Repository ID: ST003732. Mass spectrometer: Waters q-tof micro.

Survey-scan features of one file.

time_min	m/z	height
7.59	607.486	3.0e3
7.59	369.561	2.6e3
7.59	97.102	2.5e3
7.59	107.086	2.4e3
7.59	235.240	2.0e3
7.59	231.211	1.8e3
7.59	737.689	1.7e3
7.61	273.258	8.3e3
7.61	109.102	7.4e3
7.61	177.164	2.7e3
7.61	235.244	2.1e3
7.61	569.531	2.1e3
7.61	876.713	1.7e3
7.61	301.288	1.6e3
7.61	973.810	1.4e3
7.61	247.243	9.1e3
7.61	133.102	3.7e3
7.61	81.070	3.3e3
7.61	299.274	3.1e3
7.61	125.133	2.0e3
7.61	221.227	2.0e3
7.61	241.195	1.8e3
7.61	845.747	3.8e3
7.61	218.198	1.9e3
7.62	849.698	1.6e3
7.62	794.738	1.5e3
7.62	1176.006	1.5e3
7.62	719.575	4.1e3
7.62	714.620	7.5e3
7.63	928.748	1.6e3
7.63	930.790	7.1e3
7.63	982.830	3.0e3
7.63	902.728	2.4e3
7.63	1008.841	1.9e3
7.64	832.746	2.1e3
7.65	982.816	2.6e3
7.65	932.787	1.7e3
7.66	832.729	1.4e3
7.66	1034.851	1.6e3
7.67	998.811	1.5e3
7.67	575.504	5.1e3
7.67	862.771	5.0e3
7.67	950.803	2.6e3
7.67	549.494	1.9e3
7.67	726.702	1.4e3
7.67	827.702	5.4e3
7.67	862.767	4.8e3
7.67	879.750	2.0e3
7.67	875.700	1.4e3
7.68	849.768	6.1e3
7.68	843.674	2.2e3
7.68	601.515	1.6e3
7.68	604.541	1.5e3
7.68	815.655	7.7e3
7.68	930.779	1.4e3
7.68	835.750	8.1e3
7.68	858.759	3.1e3
7.68	577.518	2.3e3
7.68	863.768	2.1e3
7.68	1023.875	1.5e3
7.69	603.534	4.8e3
7.69	809.734	3.5e3
7.69	972.805	3.1e3
7.69	885.773	2.0e3
7.70	338.343	3.7e3
7.70	937.796	2.9e3
7.70	549.484	1.5e3
7.70	773.663	1.2e4
7.70	867.685	9.8e3
7.70	789.634	3.7e3
7.70	1000.834	2.9e3
7.70	326.382	1.4e3
7.70	998.854	1.4e3
7.70	887.782	1.1e4
7.70	901.805	3.8e3
7.71	664.605	1.7e3
7.71	832.746	1.6e3
7.71	863.792	1.6e3
7.71	970.820	6.9e3
7.71	921.732	2.1e3
7.71	824.751	1.5e3
7.71	841.669	8.5e3
7.71	868.688	5.7e3
7.71	996.835	5.0e3
7.71	383.368	2.3e3
7.71	980.783	2.2e3
7.71	850.772	2.0e3
7.71	885.773	1.7e3
7.71	669.558	1.6e3
7.72	974.818	8.3e3
7.72	910.786	4.9e3
7.72	1060.873	1.4e3
7.72	979.770	2.6e3
7.73	911.789	3.9e3
7.73	955.760	2.7e3
7.73	979.780	2.4e3
7.73	969.731	6.9e3
7.73	876.781	1.7e3
7.74	953.759	1.1e4
7.74	989.830	4.5e3
7.74	884.770	4.5e3
7.74	955.792	1.9e3
7.74	995.740	1.5e3
7.74	913.799	9.5e3
7.75	893.701	1.2e4
7.75	943.717	1.1e4
7.75	970.734	3.9e3
7.75	577.519	1.7e3
7.75	722.509	1.5e3
7.75	963.813	9.0e3
7.75	902.810	1.9e3
7.75	889.722	1.9e3
7.75	858.754	1.5e3
7.76	944.722	8.3e3
7.76	901.729	7.4e3
7.76	956.794	2.1e3
7.76	942.823	4.1e3
7.76	937.801	3.9e3
7.76	918.689	1.9e3
7.76	917.703	5.6e3
7.76	931.761	2.9e3
7.78	752.711	2.7e3
7.78	479.445	1.9e3
7.78	782.723	4.7e3
7.78	721.588	4.2e3
7.78	479.438	1.6e3
7.79	716.634	5.6e3
7.79	757.665	2.8e3
7.79	371.363	2.7e3
7.79	737.562	2.0e3
7.79	326.377	1.4e3
7.79	695.574	7.2e3
7.79	787.679	1.9e3
7.79	980.772	1.9e3
7.79	690.618	6.3e3
7.79	453.431	2.6e3
7.79	731.651	2.3e3
7.79	931.745	2.0e3
7.79	481.461	1.4e3
7.80	712.551	1.7e3
7.80	953.760	2.9e3
7.80	1036.868	8.8e3
7.80	943.731	2.1e3
7.80	941.814	2.1e3
7.80	995.749	1.3e3
7.81	839.713	6.8e3
7.81	906.767	1.8e3
7.81	963.819	1.6e3
7.81	866.730	3.1e3
7.81	923.805	3.1e3
7.81	876.776	2.5e3
7.82	1060.865	2.8e3
7.82	941.832	2.1e3
7.82	863.784	2.0e3
7.82	979.851	1.5e3
7.82	836.764	5.2e3
7.82	855.685	4.5e3
7.82	830.673	1.9e3
7.82	813.693	5.0e3
7.83	850.768	1.8e3
7.83	1063.890	1.7e3
7.83	868.712	1.4e3
7.83	829.669	3.1e3
7.83	837.764	1.9e3
7.83	889.799	1.8e3
7.83	850.780	1.6e3
7.84	955.775	9.3e3
7.84	971.747	8.3e3
7.84	886.787	7.3e3
7.84	865.727	5.3e3
7.84	991.845	4.5e3
7.84	914.825	2.1e3
7.84	997.749	1.7e3
7.84	326.380	1.3e3
7.84	887.788	7.9e3
7.84	782.724	5.2e3
7.84	881.702	4.8e3
7.84	1032.835	3.0e3
7.84	907.721	2.6e3
7.84	1062.878	2.5e3
7.85	861.773	9.4e3
7.85	1006.816	4.6e3
7.85	957.787	2.5e3
7.85	880.776	2.4e3
7.85	892.745	1.9e3
7.85	978.842	4.4e3
7.85	742.651	2.0e3
7.85	787.678	1.9e3
7.86	932.797	1.4e3
7.86	993.847	1.4e3
7.86	974.832	1.3e3
7.86	953.832	6.0e3
7.86	839.710	3.7e3
7.86	917.759	1.6e3
7.87	226.952	3.3e3
7.87	941.809	2.7e3
7.87	962.821	1.9e3
7.87	997.758	2.4e3
7.87	922.722	3.0e3
7.87	1001.837	1.7e3
7.87	603.542	1.6e3
7.87	1000.838	1.6e3
7.88	891.744	3.3e3
7.88	865.719	2.3e3
7.88	370.352	1.6e3
7.88	1077.929	1.6e3
7.88	932.758	1.6e3
7.89	936.802	2.2e3
7.89	907.710	2.0e3
7.89	780.759	1.6e3
7.89	716.632	1.7e3
7.89	186.222	1.6e3
7.89	906.768	2.1e3
7.89	892.757	1.4e3
7.89	832.778	1.3e3
7.90	806.764	2.5e3
7.90	811.710	1.4e3
7.90	958.822	8.0e3
7.90	806.753	2.1e3
7.90	577.519	1.8e3
7.90	862.787	1.7e3
7.90	785.706	1.5e3
7.90	998.766	1.5e3
7.91	567.515	1.3e3
7.91	1002.850	3.6e3
7.91	933.730	1.9e3
7.91	863.771	1.5e3
7.91	981.796	3.0e3
7.92	942.819	2.6e3
7.92	907.787	2.7e3
7.92	933.746	1.5e3
7.92	908.810	1.5e3
7.93	1051.914	3.1e3
7.93	603.535	2.6e3
7.93	881.750	1.1e4
7.93	872.695	1.5e3
7.94	1002.869	2.4e3
7.95	912.803	7.1e3
7.95	883.790	2.4e3
7.95	905.843	1.7e3
7.95	882.772	4.0e3
7.96	856.751	5.1e3
7.96	577.520	4.8e3
7.96	575.504	3.9e3
7.96	1051.902	1.5e3
7.96	549.488	4.4e3
7.96	892.820	2.2e3
7.96	873.768	2.0e3
7.96	887.788	3.6e3
7.96	1025.879	2.1e3
7.96	667.619	1.7e3
7.96	830.714	1.4e3
7.97	852.780	4.6e3
7.97	551.500	2.5e3
7.97	523.475	2.3e3
7.97	882.752	2.7e3
7.97	898.709	2.0e3
7.97	908.804	1.9e3
7.97	857.767	1.5e3
7.98	666.617	3.8e3
7.98	908.756	1.6e3
7.98	938.817	5.0e3
7.98	1002.845	2.6e3
7.98	817.668	6.2e3
7.98	999.853	1.9e3
7.98	931.848	1.9e3
7.98	1024.869	1.8e3
7.99	976.833	6.6e3
7.99	981.783	2.1e3
7.99	888.791	1.5e3
8.00	892.808	1.4e3
8.01	692.636	4.7e3
8.01	939.807	2.0e3
8.01	992.852	2.3e3
8.02	970.854	4.6e3
8.02	958.801	3.4e3
8.02	955.773	5.9e3
8.02	971.747	5.0e3
8.02	991.845	3.1e3
8.03	722.513	1.7e3
8.03	898.795	1.4e3
8.03	930.828	3.8e3
8.03	912.788	3.3e3
8.03	908.784	2.1e3
8.03	966.826	2.0e3
8.04	929.754	4.8e3
8.04	945.729	4.0e3
8.04	893.747	2.0e3
8.04	898.720	1.7e3
8.04	887.768	1.6e3
8.04	326.382	1.4e3
8.04	843.699	3.9e3
8.04	867.733	3.0e3
8.04	723.603	2.0e3
8.04	966.844	1.6e3
8.04	807.770	1.4e3
8.04	993.859	5.4e3
8.04	959.796	3.6e3
8.04	801.680	1.9e3
8.05	718.649	6.3e3
8.05	975.764	3.1e3
8.05	908.801	2.0e3
8.05	911.737	2.0e3
8.05	843.669	1.8e3
8.05	1065.911	1.6e3
8.05	739.578	1.5e3
8.05	939.821	1.5e3
8.05	973.762	9.7e3
8.05	980.857	4.5e3
8.05	507.477	2.6e3
8.05	806.756	1.8e3
8.05	958.793	8.3e3
8.05	994.863	4.4e3
8.05	966.823	1.4e3
8.05	763.715	1.4e3
8.06	956.841	2.5e3
8.06	881.763	3.2e3
8.06	785.697	3.0e3
8.06	780.744	4.2e3
8.06	801.693	1.9e3
8.06	759.676	1.5e3
8.07	893.757	8.6e3
8.07	854.751	1.9e3
8.07	754.728	3.0e3
8.07	960.827	2.0e3
8.08	968.848	7.6e3
8.08	481.462	5.9e3
8.08	744.662	2.0e3
8.08	939.801	1.4e3
8.08	883.717	1.1e4
8.08	869.724	5.1e3
8.08	910.734	3.6e3
8.08	950.750	2.1e3
8.08	722.520	1.6e3
8.08	918.839	1.5e3
8.09	891.813	4.5e3
8.09	775.660	1.8e3
8.09	1064.889	1.4e3
8.09	956.882	1.4e3
8.09	884.720	6.7e3
8.09	721.507	3.7e3
8.09	983.802	3.3e3
8.09	1039.887	9.1e3
8.09	978.848	8.5e3
8.09	999.780	2.7e3
8.09	959.785	2.4e3
8.09	744.667	2.0e3
8.09	935.809	1.7e3
8.09	1019.870	1.4e3
8.10	909.731	5.9e3
8.10	981.862	3.0e3
8.10	822.751	2.7e3
8.10	708.510	1.4e3
8.10	841.726	1.0e4
8.10	857.700	8.0e3
8.10	960.813	2.2e3
8.11	810.754	1.0e4
8.11	908.805	7.0e3
8.11	974.764	6.1e3
8.11	831.680	2.7e3
8.11	995.868	2.0e3
8.11	1000.775	1.6e3
8.12	279.102	1.7e3
8.12	815.710	3.2e3
8.12	929.737	2.8e3
8.13	913.762	3.6e3
8.13	1004.862	2.7e3
8.13	961.775	2.3e3
8.13	936.839	1.4e3
8.13	887.747	3.6e3
8.13	910.815	2.8e3
8.13	923.822	2.0e3
8.13	903.720	3.4e3
8.13	981.867	2.0e3
8.13	945.785	1.6e3
8.14	962.759	1.4e3
8.14	1079.945	2.0e3
8.14	708.504	1.4e3
8.14	936.744	1.6e3
8.14	195.123	1.4e3
8.15	882.785	7.0e3
8.15	931.862	2.2e3
8.15	855.726	2.2e3
8.15	986.853	2.0e3
8.15	722.510	1.8e3
8.15	839.749	1.6e3
8.15	968.855	4.1e3
8.15	919.775	3.4e3
8.15	936.762	1.8e3
8.15	961.753	1.8e3
8.15	980.847	1.5e3
8.16	834.787	3.6e3
8.16	935.744	3.0e3
8.16	966.850	2.0e3
8.16	914.816	9.6e3
8.16	808.775	3.8e3
8.17	910.797	3.6e3
8.17	981.854	1.5e3
8.17	932.762	1.7e3
8.18	958.871	2.2e3
